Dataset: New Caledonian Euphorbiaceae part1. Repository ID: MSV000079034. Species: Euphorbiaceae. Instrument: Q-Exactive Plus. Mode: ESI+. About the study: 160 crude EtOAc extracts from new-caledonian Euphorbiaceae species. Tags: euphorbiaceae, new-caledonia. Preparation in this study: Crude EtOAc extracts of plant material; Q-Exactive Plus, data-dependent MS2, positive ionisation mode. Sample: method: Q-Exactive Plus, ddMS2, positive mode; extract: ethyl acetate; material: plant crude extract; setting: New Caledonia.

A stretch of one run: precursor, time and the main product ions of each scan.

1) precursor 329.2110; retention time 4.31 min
mz_array = [311.2003,81.0703,293.1901,107.0857,119.0856,135.0806,203.1062,165.0906,329.2116,157.1009,145.1008,223.1478,151.1113,159.1169,93.0703,95.0859,195.1161,131.0854,105.0701,121.0648,227.1430,269.1889,249.1641,199.1476,209.1325,175.1118,83.0496,121.1013]
intensity_array = [100,94,80,61,61,57,53,46,46,45,42,40,40,37,37,35,34,32,30,30,30,29,29,28,28,27,26,26]

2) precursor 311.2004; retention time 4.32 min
mz_array = [311.2004,293.1897,157.1011,223.1480,81.0704,195.1168,143.0855,209.1322,249.1635,251.1783,131.0857,294.1928,250.1701,235.1476,145.1009,95.0859,119.0857,117.0701,105.0702,107.0858,85.0653,93.0702,207.1166,171.1169,224.1513,183.1168,169.1011,181.1013]
intensity_array = [100,94,91,91,78,66,63,58,58,56,56,55,55,53,53,49,47,46,46,46,45,38,38,37,36,36,35,33]

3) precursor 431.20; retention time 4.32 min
mz_array = [220.0868,431.1969,313.1444,237.1133,195.0920,221.0909,314.1477]
intensity_array = [100,90,59,21,12,9,7]

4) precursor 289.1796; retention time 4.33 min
mz_array = [289.1795,159.0804,57.0342,105.0701,271.1689,119.0855,135.0804,233.1539,147.0802,67.0548,81.0704,109.0649,107.0492,107.0858,55.0549,161.0959,91.0545,121.0649,109.1015,97.1014,79.0546,64.0193,173.0962,93.0702,131.0856,83.0859,157.1012,95.0493]
intensity_array = [100,24,18,14,14,13,10,9,8,7,7,7,6,6,6,6,6,6,6,6,5,5,5,5,5,4,4,4]

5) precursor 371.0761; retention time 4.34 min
mz_array = [371.0757,355.0443,310.0467,328.0573,356.0511,338.0415,327.0495,282.0517,339.0462,337.0337,308.0308,311.0499,341.0284,357.0543,280.0363,313.0342,329.0612]
intensity_array = [100,39,33,25,24,20,6,4,4,4,4,4,3,2,2,2,2]

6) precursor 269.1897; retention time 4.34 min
mz_array = [197.1322,269.1895,251.1791,195.1166,81.0703,157.1011,105.0700,159.1167,209.1325,107.0857,145.1010,93.0702,185.1324,155.0854,67.0547,198.1357,143.0856,133.1009,252.1825,181.1010,131.0855,225.1628,183.1162,169.1013,236.1550,196.1201,95.0857,119.0853]
intensity_array = [100,98,59,39,23,23,23,17,17,17,15,14,13,11,10,10,9,9,9,9,8,8,8,8,8,8,7,7]

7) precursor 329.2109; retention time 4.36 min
mz_array = [81.0702,311.1999,293.1891,107.0855,223.1474,135.0802,119.0854,145.1008,203.1063,157.1008,105.0698,93.0701,165.0905,329.2097,131.0853,95.0856,251.1786,171.1161,195.1166,159.1163,209.1318,199.1481,269.1879,249.1632,151.1117,143.0853,85.0651,169.1009]
intensity_array = [100,99,90,70,64,61,61,53,52,52,44,41,41,40,40,38,38,37,36,35,34,34,33,32,31,30,29,29]

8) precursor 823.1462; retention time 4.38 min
mz_array = [408.0440,423.0674,393.0204,409.0469,424.0719,394.0233]
intensity_array = [100,69,53,12,9,7]

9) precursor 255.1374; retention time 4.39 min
mz_array = [105.0699,91.0544,171.0800,143.0851,153.0695,129.0697,255.1374,211.1113,128.0617,163.0749,117.0698,123.0804,172.0833,106.0733,195.1165,237.1271,111.0441,79.0546,144.0884,219.1161,83.0494,141.0695,175.0746,92.0579,81.0701,133.0647,177.0903]
intensity_array = [100,91,88,75,18,17,15,15,10,9,8,8,7,7,7,7,6,6,6,6,6,6,5,5,5,4,4]

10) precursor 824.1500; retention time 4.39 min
mz_array = [408.0443,393.0208,423.0675,409.0475,424.0711,394.0245,365.0260]
intensity_array = [100,66,62,32,25,18,5]

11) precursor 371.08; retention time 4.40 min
mz_array = [371.0758,355.0443,310.0464,328.0571,356.0513,338.0410,64.0295,327.0489,311.0507,282.0516,313.0349,341.0303,72.0813,308.0313,328.0195]
intensity_array = [100,42,32,26,24,20,10,5,4,4,3,3,3,3,2]

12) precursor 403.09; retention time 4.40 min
mz_array = [372.0425,386.0582,387.0643,403.0918,341.0604,373.0447,388.0683,369.0547,354.0320,339.0449,326.0373,342.0636,368.0484,371.0377,370.0584,344.0469,340.0544,358.0628,359.0699,355.0346,324.0208,311.0493]
intensity_array = [100,94,87,39,38,31,24,22,18,12,10,9,9,9,9,8,8,7,7,6,5,4]
